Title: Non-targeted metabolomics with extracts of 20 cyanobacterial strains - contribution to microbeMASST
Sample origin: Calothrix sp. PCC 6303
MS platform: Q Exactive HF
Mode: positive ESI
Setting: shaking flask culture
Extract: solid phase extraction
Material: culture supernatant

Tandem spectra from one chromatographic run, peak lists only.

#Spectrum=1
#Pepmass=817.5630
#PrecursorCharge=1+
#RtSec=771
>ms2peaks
  (539.265, 100%)
  (538.256, 35%)
  (817.555, 29%)
  (591.494, 14%)
  (465.229, 13%)
  (74.097, 11%)
  (303.317, 10%)
  (91.058, 9%)
  (495.275, 8%)
  (451.214, 7%)
  (59.917, 6%)
  (353.266, 6%)
  (466.239, 5%)
  (477.253, 5%)

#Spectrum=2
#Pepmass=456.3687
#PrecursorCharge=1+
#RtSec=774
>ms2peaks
  (171.014, 100%)
  (197.066, 32%)
  (217.232, 32%)
  (155.019, 23%)
  (153.003, 18%)
  (303.333, 12%)
  (305.379, 5%)
  (74.097, 5%)

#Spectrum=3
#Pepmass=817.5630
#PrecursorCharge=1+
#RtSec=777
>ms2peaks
  (539.265, 100%)
  (538.255, 35%)
  (817.565, 28%)
  (591.491, 13%)
  (465.229, 12%)
  (303.325, 11%)
  (451.212, 9%)
  (74.097, 8%)
  (353.265, 8%)
  (495.274, 5%)
  (59.917, 4%)
  (466.237, 4%)
  (477.265, 4%)
  (713.724, 3%)

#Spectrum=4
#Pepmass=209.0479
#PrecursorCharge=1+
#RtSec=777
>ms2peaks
  (81.071, 100%)
  (80.063, 99%)

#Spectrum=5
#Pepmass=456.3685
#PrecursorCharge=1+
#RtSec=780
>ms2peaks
  (171.014, 100%)
  (197.067, 29%)
  (218.752, 23%)
  (155.019, 19%)
  (153.003, 14%)
  (303.328, 7%)
  (218.216, 7%)

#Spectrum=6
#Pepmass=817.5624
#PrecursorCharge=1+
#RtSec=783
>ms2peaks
  (539.265, 100%)
  (817.564, 27%)
  (538.256, 25%)
  (216.797, 21%)
  (451.215, 13%)
  (591.493, 13%)
  (465.230, 13%)
  (74.097, 11%)
  (303.333, 7%)
  (230.993, 5%)
  (495.276, 5%)
  (91.058, 5%)
  (437.195, 5%)
  (59.917, 4%)

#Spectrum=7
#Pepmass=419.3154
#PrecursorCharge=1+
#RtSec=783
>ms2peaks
  (149.023, 100%)
  (71.086, 95%)
  (85.102, 52%)
  (57.071, 48%)
  (224.266, 6%)
  (119.898, 5%)
  (91.081, 5%)
  (303.328, 5%)
  (352.187, 5%)

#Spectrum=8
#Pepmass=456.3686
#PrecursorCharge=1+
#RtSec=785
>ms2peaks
  (171.014, 100%)
  (197.066, 29%)
  (155.019, 28%)
  (218.748, 20%)
  (153.003, 19%)
  (433.352, 6%)

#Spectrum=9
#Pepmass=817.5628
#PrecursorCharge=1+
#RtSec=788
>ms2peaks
  (539.265, 100%)
  (538.255, 31%)
  (817.560, 29%)
  (591.493, 18%)
  (303.331, 13%)
  (465.225, 10%)
  (495.271, 9%)
  (74.097, 9%)
  (451.215, 8%)
  (353.265, 8%)
  (91.058, 6%)
  (230.993, 6%)
  (104.044, 4%)
  (619.079, 4%)

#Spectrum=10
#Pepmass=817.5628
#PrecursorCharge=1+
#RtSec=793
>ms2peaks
  (539.266, 100%)
  (817.560, 32%)
  (538.257, 28%)
  (591.492, 19%)
  (465.227, 12%)
  (353.266, 10%)
  (451.215, 9%)
  (303.337, 8%)
  (495.276, 6%)
  (74.097, 6%)
  (149.021, 4%)
  (59.917, 4%)
  (510.235, 4%)
  (477.263, 4%)

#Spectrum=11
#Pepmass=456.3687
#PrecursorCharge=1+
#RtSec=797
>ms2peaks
  (171.014, 100%)
  (197.066, 32%)
  (153.004, 21%)
  (155.019, 18%)
  (218.757, 9%)
  (303.322, 7%)
  (137.008, 7%)
  (166.133, 5%)
  (237.884, 5%)
  (422.296, 5%)

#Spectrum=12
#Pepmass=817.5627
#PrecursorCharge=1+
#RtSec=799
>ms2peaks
  (539.266, 100%)
  (817.562, 30%)
  (538.257, 29%)
  (591.499, 22%)
  (451.211, 12%)
  (74.097, 11%)
  (465.229, 10%)
  (353.266, 8%)
  (303.314, 7%)
  (57.071, 5%)
  (230.995, 5%)
  (466.238, 4%)
  (551.605, 4%)
  (521.258, 4%)

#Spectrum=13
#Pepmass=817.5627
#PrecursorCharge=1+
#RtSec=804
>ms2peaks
  (539.265, 100%)
  (216.795, 30%)
  (817.559, 28%)
  (538.259, 26%)
  (591.493, 19%)
  (465.229, 14%)
  (451.212, 10%)
  (74.097, 10%)
  (353.266, 8%)
  (303.326, 7%)
  (230.995, 5%)
  (91.058, 5%)
  (241.073, 4%)
  (144.842, 4%)

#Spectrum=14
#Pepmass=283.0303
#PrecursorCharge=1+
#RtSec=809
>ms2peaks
  (268.977, 100%)
  (218.173, 27%)
  (195.605, 9%)
  (108.430, 8%)
  (59.885, 8%)
  (218.638, 7%)
  (150.632, 7%)
  (184.045, 7%)
  (138.467, 7%)
  (165.317, 7%)

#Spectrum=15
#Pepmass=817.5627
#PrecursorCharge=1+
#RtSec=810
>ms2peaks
  (539.265, 100%)
  (817.556, 33%)
  (538.257, 32%)
  (591.498, 26%)
  (217.098, 23%)
  (451.212, 16%)
  (465.229, 13%)
  (353.264, 8%)
  (74.097, 7%)
  (510.225, 7%)
  (303.326, 6%)
  (495.277, 5%)
  (230.995, 5%)
  (521.252, 4%)

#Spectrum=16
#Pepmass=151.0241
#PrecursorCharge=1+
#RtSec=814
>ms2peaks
  (151.024, 100%)
  (128.020, 92%)
  (109.065, 73%)
  (109.101, 67%)
  (105.070, 62%)
  (95.086, 59%)
  (123.081, 59%)
  (81.070, 53%)
  (118.036, 51%)
  (146.030, 47%)
  (100.025, 47%)
  (142.984, 42%)
  (65.894, 37%)

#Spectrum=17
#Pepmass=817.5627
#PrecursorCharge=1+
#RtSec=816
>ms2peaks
  (539.265, 100%)
  (538.256, 38%)
  (817.563, 28%)
  (591.494, 22%)
  (217.108, 18%)
  (217.083, 10%)
  (451.211, 10%)
  (303.329, 8%)
  (353.266, 8%)
  (465.226, 8%)
  (510.224, 7%)
  (74.097, 6%)
  (230.993, 6%)
  (421.231, 5%)

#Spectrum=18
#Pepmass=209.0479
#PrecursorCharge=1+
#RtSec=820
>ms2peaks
  (209.047, 100%)
  (177.973, 78%)
  (106.973, 72%)
  (129.835, 64%)
  (130.850, 62%)

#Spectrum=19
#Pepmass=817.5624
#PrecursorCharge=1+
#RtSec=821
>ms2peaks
  (539.265, 100%)
  (538.258, 32%)
  (591.495, 25%)
  (817.560, 24%)
  (451.211, 13%)
  (353.265, 9%)
  (74.097, 8%)
  (224.262, 6%)
  (230.995, 6%)
  (466.233, 6%)
  (477.257, 6%)
  (465.230, 5%)
  (495.275, 4%)
  (157.008, 4%)

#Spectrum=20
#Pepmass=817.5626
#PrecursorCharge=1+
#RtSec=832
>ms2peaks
  (539.265, 100%)
  (538.257, 29%)
  (591.496, 22%)
  (817.562, 21%)
  (465.225, 12%)
  (451.212, 10%)
  (74.097, 7%)
  (353.265, 7%)
  (510.226, 5%)
  (495.272, 5%)
  (230.993, 5%)
  (59.917, 5%)
  (466.234, 4%)
  (222.823, 4%)

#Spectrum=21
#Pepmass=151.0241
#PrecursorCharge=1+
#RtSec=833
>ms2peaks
  (151.025, 100%)
  (128.020, 87%)
  (95.086, 69%)
  (81.071, 65%)
  (123.081, 54%)
  (109.101, 53%)
  (93.054, 45%)
  (109.065, 44%)
  (100.025, 42%)

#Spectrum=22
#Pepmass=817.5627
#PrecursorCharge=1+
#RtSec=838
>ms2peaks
  (539.266, 100%)
  (817.563, 33%)
  (538.256, 30%)
  (591.496, 24%)
  (353.266, 12%)
  (451.213, 11%)
  (465.228, 11%)
  (74.097, 9%)
  (477.266, 7%)
  (466.241, 6%)
  (222.823, 5%)
  (230.993, 5%)
  (495.272, 4%)

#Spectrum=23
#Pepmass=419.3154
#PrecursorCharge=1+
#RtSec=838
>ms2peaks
  (71.086, 100%)
  (149.023, 93%)
  (57.071, 47%)
  (85.102, 44%)
  (281.775, 6%)
  (139.002, 5%)

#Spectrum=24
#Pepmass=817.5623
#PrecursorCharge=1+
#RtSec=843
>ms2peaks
  (539.265, 100%)
  (538.255, 31%)
  (591.496, 26%)
  (817.562, 25%)
  (451.213, 14%)
  (465.229, 11%)
  (353.267, 10%)
  (74.097, 8%)
  (495.272, 6%)
  (222.823, 5%)
  (230.992, 5%)
  (477.264, 4%)
  (222.846, 4%)
  (73.047, 4%)

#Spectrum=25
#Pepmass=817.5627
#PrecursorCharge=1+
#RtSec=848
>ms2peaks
  (539.266, 100%)
  (817.564, 35%)
  (538.255, 33%)
  (591.495, 26%)
  (353.266, 13%)
  (303.329, 11%)
  (230.993, 11%)
  (451.211, 9%)
  (465.225, 7%)
  (74.097, 6%)
  (59.917, 5%)
  (495.276, 5%)
  (510.221, 5%)
  (618.747, 4%)

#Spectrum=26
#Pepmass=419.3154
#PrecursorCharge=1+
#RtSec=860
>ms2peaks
  (71.086, 100%)
  (149.023, 89%)
  (85.102, 55%)
  (57.071, 51%)

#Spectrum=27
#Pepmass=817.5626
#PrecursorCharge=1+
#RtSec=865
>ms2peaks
  (539.266, 100%)
  (817.560, 31%)
  (538.258, 27%)
  (591.495, 21%)
  (353.266, 13%)
  (451.212, 9%)
  (465.227, 8%)
  (230.993, 7%)
  (224.261, 7%)
  (74.097, 7%)
  (59.917, 6%)
  (495.276, 6%)
  (564.341, 4%)
  (510.220, 4%)

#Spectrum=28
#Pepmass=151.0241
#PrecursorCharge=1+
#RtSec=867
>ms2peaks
  (128.020, 100%)
  (151.025, 81%)
  (67.055, 62%)
  (81.071, 53%)
  (100.025, 52%)
  (95.086, 50%)
  (107.086, 48%)
  (109.065, 46%)
  (91.055, 43%)
  (146.030, 39%)

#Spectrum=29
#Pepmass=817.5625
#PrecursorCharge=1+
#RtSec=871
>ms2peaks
  (539.265, 100%)
  (817.564, 35%)
  (538.256, 31%)
  (591.497, 28%)
  (451.210, 17%)
  (353.265, 14%)
  (303.339, 11%)
  (465.230, 9%)
  (230.993, 9%)
  (74.097, 7%)
  (495.272, 6%)
  (510.216, 5%)
  (81.033, 5%)
  (177.914, 5%)

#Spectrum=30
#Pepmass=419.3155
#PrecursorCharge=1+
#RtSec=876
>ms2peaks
  (149.024, 100%)
  (71.086, 87%)
  (57.071, 45%)
  (85.102, 42%)

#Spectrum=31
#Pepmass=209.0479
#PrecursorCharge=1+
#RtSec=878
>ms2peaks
  (83.682, 100%)
  (160.493, 98%)
  (56.607, 91%)
  (168.802, 91%)
  (78.799, 89%)
  (75.970, 87%)
  (58.713, 86%)
  (54.641, 77%)

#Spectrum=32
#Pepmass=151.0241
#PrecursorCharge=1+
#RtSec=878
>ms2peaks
  (81.070, 100%)
  (151.024, 84%)
  (109.065, 75%)
  (95.086, 74%)
  (109.101, 68%)
  (128.020, 56%)
  (123.080, 50%)
  (97.939, 47%)
  (93.071, 43%)

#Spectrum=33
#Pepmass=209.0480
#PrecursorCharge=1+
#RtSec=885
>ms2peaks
  (203.938, 100%)
  (209.046, 88%)
  (122.132, 62%)
  (75.972, 61%)

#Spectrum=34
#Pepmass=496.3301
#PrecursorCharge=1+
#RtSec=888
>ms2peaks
  (74.097, 100%)
  (57.071, 13%)
  (56.970, 7%)
  (303.320, 7%)
  (333.312, 5%)
  (192.161, 5%)
  (361.228, 5%)

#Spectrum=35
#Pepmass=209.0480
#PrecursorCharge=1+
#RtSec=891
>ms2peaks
  (209.047, 100%)
  (194.323, 75%)
  (106.820, 74%)
  (119.699, 71%)

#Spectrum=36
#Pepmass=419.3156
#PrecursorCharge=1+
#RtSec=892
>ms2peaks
  (71.086, 100%)
  (149.024, 98%)
  (85.102, 50%)
  (57.071, 46%)
  (69.946, 5%)
  (119.040, 5%)

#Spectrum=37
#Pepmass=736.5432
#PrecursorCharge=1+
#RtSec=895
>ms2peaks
  (74.097, 100%)
  (57.071, 12%)
  (495.266, 10%)
  (439.202, 5%)
  (607.392, 4%)
  (551.331, 4%)
  (383.139, 3%)
  (629.101, 2%)

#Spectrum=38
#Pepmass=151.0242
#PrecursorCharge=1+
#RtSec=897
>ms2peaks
  (151.024, 100%)
  (95.085, 57%)
  (128.019, 53%)
  (109.065, 50%)
  (118.035, 42%)
  (100.025, 35%)
  (146.029, 33%)
  (133.101, 32%)
  (75.044, 26%)

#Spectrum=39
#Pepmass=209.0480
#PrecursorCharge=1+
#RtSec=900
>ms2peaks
  (203.938, 100%)
  (209.048, 90%)
  (81.935, 61%)

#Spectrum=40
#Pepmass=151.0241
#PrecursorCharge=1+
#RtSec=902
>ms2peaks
  (151.025, 100%)
  (95.086, 75%)
  (105.070, 73%)
  (109.102, 65%)
  (109.065, 61%)
  (118.035, 56%)
  (105.005, 55%)
  (100.024, 52%)
  (146.029, 52%)
  (128.019, 52%)
  (81.071, 44%)
  (97.081, 44%)
  (133.102, 42%)
  (130.959, 39%)

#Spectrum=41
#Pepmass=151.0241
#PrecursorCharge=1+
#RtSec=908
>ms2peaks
  (151.025, 100%)
  (109.065, 79%)
  (128.020, 63%)
  (100.025, 57%)
  (95.086, 52%)
  (123.080, 32%)

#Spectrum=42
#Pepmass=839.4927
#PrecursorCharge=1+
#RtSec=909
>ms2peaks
  (839.492, 100%)
  (583.251, 57%)
  (329.025, 18%)
  (270.984, 15%)
  (303.318, 7%)
  (85.103, 6%)
  (77.991, 6%)
  (501.870, 6%)

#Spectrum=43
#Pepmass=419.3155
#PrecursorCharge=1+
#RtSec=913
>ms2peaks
  (71.086, 100%)
  (149.023, 85%)
  (57.071, 51%)
  (85.102, 47%)
  (217.995, 20%)
  (217.970, 10%)
  (303.331, 7%)
  (268.967, 6%)
  (326.109, 6%)
  (167.035, 5%)

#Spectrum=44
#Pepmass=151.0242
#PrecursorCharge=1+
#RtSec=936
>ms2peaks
  (128.019, 100%)
  (151.026, 97%)
  (87.092, 79%)
  (109.904, 57%)
  (105.070, 48%)
  (81.071, 47%)
  (123.081, 46%)
  (123.964, 46%)
  (100.024, 45%)
  (109.065, 40%)
  (146.030, 37%)
  (67.055, 33%)
  (68.973, 31%)

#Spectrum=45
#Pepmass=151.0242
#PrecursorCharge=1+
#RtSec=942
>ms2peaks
  (128.019, 100%)
  (87.092, 74%)
  (151.024, 60%)
  (109.903, 46%)
  (109.065, 42%)
  (123.081, 33%)
  (95.086, 33%)
  (146.030, 30%)

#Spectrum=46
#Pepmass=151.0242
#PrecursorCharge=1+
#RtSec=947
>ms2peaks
  (128.019, 100%)
  (151.025, 76%)
  (95.086, 60%)
  (109.065, 48%)
  (117.967, 39%)
  (86.993, 33%)
  (93.054, 32%)
  (146.030, 32%)
  (62.978, 31%)
  (130.045, 31%)
  (66.991, 30%)
  (123.080, 29%)

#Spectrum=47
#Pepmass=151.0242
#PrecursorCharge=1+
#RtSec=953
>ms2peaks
  (151.024, 100%)
  (81.945, 50%)
  (95.086, 48%)
  (117.966, 47%)
  (128.019, 45%)
  (140.984, 36%)
  (146.029, 34%)
  (68.943, 31%)
  (113.941, 30%)
  (100.025, 28%)

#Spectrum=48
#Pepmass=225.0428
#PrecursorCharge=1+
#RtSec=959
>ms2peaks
  (225.043, 100%)
  (211.008, 4%)
  (207.032, 2%)
  (73.047, 1%)
  (138.134, 1%)
  (107.103, 1%)

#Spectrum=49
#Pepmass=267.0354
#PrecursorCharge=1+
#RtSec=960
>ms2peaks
  (91.058, 100%)
  (73.047, 89%)
  (229.002, 29%)
  (265.021, 24%)
  (252.984, 19%)
  (267.033, 15%)
  (227.023, 12%)
  (251.007, 8%)
  (240.946, 8%)
  (248.990, 8%)
  (95.086, 8%)
  (175.198, 8%)
  (77.916, 7%)
  (78.898, 7%)

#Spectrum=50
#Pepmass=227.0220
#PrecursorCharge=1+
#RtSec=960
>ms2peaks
  (217.849, 100%)
  (227.021, 97%)
  (86.097, 36%)
  (131.974, 31%)
  (69.071, 27%)
  (55.055, 26%)
  (67.035, 22%)

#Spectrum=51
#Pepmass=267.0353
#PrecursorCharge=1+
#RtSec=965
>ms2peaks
  (91.058, 100%)
  (73.047, 97%)
  (229.002, 37%)
  (252.983, 26%)
  (265.020, 23%)
  (267.035, 18%)
  (227.021, 11%)
  (225.043, 8%)
  (247.012, 8%)
  (251.005, 7%)
  (248.989, 5%)
  (211.026, 5%)
  (240.948, 3%)
  (153.094, 2%)

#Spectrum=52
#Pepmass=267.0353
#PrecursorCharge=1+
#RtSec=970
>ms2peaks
  (91.058, 100%)
  (73.047, 90%)
  (229.002, 33%)
  (252.983, 25%)
  (265.020, 17%)
  (267.035, 16%)
  (227.022, 11%)
  (251.004, 8%)
  (247.013, 7%)
  (225.043, 6%)
  (211.028, 6%)
  (248.988, 6%)
  (220.983, 4%)
  (240.947, 3%)

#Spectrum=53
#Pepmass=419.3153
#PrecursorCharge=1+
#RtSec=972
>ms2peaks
  (71.086, 100%)
  (149.023, 91%)
  (85.102, 55%)
  (57.071, 52%)
  (220.186, 8%)
  (220.207, 8%)
  (322.202, 4%)
  (149.945, 4%)
  (178.906, 4%)

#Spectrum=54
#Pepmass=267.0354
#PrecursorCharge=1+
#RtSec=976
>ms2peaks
  (91.058, 100%)
  (73.047, 93%)
  (229.002, 38%)
  (252.983, 28%)
  (265.019, 23%)
  (267.035, 18%)
  (227.022, 10%)
  (247.012, 9%)
  (251.005, 7%)
  (211.027, 7%)
  (225.043, 6%)
  (240.947, 5%)
  (75.027, 4%)
  (248.988, 4%)

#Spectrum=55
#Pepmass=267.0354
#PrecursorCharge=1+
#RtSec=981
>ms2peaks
  (91.058, 100%)
  (73.047, 94%)
  (229.001, 39%)
  (252.983, 29%)
  (267.034, 19%)
  (265.020, 16%)
  (227.022, 10%)
  (247.011, 7%)
  (211.027, 7%)
  (225.042, 6%)
  (240.947, 5%)
  (251.002, 5%)
  (220.966, 5%)
  (250.969, 4%)

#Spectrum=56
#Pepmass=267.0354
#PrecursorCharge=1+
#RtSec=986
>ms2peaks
  (91.058, 100%)
  (73.047, 95%)
  (229.001, 36%)
  (252.984, 26%)
  (265.020, 23%)
  (267.035, 21%)
  (227.022, 13%)
  (251.004, 8%)
  (220.257, 7%)
  (247.013, 6%)
  (225.043, 5%)
  (211.027, 5%)
  (240.948, 5%)
  (75.027, 3%)

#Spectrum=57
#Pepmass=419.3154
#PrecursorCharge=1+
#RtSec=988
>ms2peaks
  (71.086, 100%)
  (149.023, 86%)
  (85.102, 48%)
  (57.071, 40%)
  (217.969, 20%)
  (167.033, 7%)
  (189.149, 5%)
  (303.339, 5%)
  (97.121, 5%)
  (198.170, 5%)
  (54.078, 4%)

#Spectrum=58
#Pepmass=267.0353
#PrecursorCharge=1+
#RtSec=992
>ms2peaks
  (91.058, 100%)
  (73.047, 98%)
  (229.001, 35%)
  (252.984, 22%)
  (267.035, 21%)
  (265.019, 20%)
  (227.023, 9%)
  (247.012, 7%)
  (251.004, 7%)
  (211.028, 6%)
  (225.044, 5%)
  (250.970, 5%)
  (75.027, 4%)
  (240.946, 4%)

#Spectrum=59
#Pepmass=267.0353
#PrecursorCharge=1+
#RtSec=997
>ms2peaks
  (91.058, 100%)
  (73.047, 93%)
  (229.002, 35%)
  (252.983, 27%)
  (267.035, 20%)
  (265.020, 19%)
  (227.022, 10%)
  (251.004, 10%)
  (225.043, 6%)
  (220.973, 6%)
  (211.028, 5%)
  (247.012, 5%)
  (240.947, 5%)
  (252.951, 3%)

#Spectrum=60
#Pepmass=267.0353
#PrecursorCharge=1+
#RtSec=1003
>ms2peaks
  (91.058, 100%)
  (73.047, 91%)
  (229.001, 36%)
  (252.983, 31%)
  (265.020, 23%)
  (267.036, 20%)
  (227.022, 13%)
  (247.012, 7%)
  (251.004, 7%)
  (211.027, 6%)
  (240.948, 5%)
  (225.043, 5%)
  (248.990, 3%)
  (250.969, 3%)
